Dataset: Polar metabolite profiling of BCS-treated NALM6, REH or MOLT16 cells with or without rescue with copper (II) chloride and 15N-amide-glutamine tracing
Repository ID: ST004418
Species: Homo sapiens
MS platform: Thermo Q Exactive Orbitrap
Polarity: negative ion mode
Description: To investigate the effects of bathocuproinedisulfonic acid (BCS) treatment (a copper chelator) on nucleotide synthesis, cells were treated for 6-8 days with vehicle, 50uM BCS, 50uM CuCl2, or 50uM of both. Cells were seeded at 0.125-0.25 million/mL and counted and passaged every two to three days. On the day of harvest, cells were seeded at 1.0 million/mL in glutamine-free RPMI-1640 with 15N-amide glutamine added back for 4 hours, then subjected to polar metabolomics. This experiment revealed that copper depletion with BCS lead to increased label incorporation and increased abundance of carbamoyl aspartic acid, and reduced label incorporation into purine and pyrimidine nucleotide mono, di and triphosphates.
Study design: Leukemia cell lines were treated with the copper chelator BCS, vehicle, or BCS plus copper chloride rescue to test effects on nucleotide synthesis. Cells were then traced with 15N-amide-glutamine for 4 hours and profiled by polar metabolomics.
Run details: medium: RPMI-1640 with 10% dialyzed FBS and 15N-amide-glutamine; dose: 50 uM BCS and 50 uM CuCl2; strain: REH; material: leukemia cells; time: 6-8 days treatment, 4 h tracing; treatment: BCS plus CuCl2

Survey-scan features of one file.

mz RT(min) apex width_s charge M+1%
272.003 8.01 1.7e5 6 - -
334.059 8.03 1.7e5 6 - -
75.009 8.03 9.1e5 9 - -
74.025 8.03 4.9e5 18 - -
381.049 8.05 2.5e6 3 1 14
362.042 8.05 1.8e6 4 - -
378.049 8.05 1.5e6 4 1 14
362.055 8.05 1.2e6 3 1 12
433.080 8.05 8.0e5 6 1 9
586.993 8.05 8.0e5 7 - -
382.966 8.05 7.7e5 7 - -
477.070 8.05 6.8e5 6 1 22
346.079 8.05 5.5e5 7 - -
335.018 8.05 4.6e5 4 - -
377.053 8.05 4.0e5 6 - -
375.039 8.05 2.8e5 9 - -
393.051 8.05 2.8e5 4 - -
361.058 8.05 2.6e5 9 - -
379.069 8.05 2.2e5 7 - -
336.074 8.05 2.1e5 7 - -
287.052 8.05 2.1e5 3 - -
367.007 8.05 1.9e5 7 1 14
327.048 8.05 1.9e5 6 - -
379.033 8.05 1.9e5 11 - -
277.038 8.06 1.4e6 6 - -
87.009 8.06 1.3e6 10 - -
355.053 8.06 7.6e5 3 - -
327.058 8.06 6.2e5 3 - -
276.041 8.06 3.5e5 3 - -
71.014 8.06 3.2e5 7 - -
362.085 8.08 3.7e5 3 - -
290.100 8.08 1.8e5 4 - -
196.980 8.08 1.8e6 4 - -
275.980 8.08 1.2e6 3 - -
189.053 8.08 5.5e5 9 - -
272.003 8.08 3.4e5 4 - -
257.963 8.08 1.8e5 3 - -
304.979 8.08 1.6e5 4 - -
273.977 8.10 1.3e6 7 1 13
395.946 8.10 1.7e5 7 - -
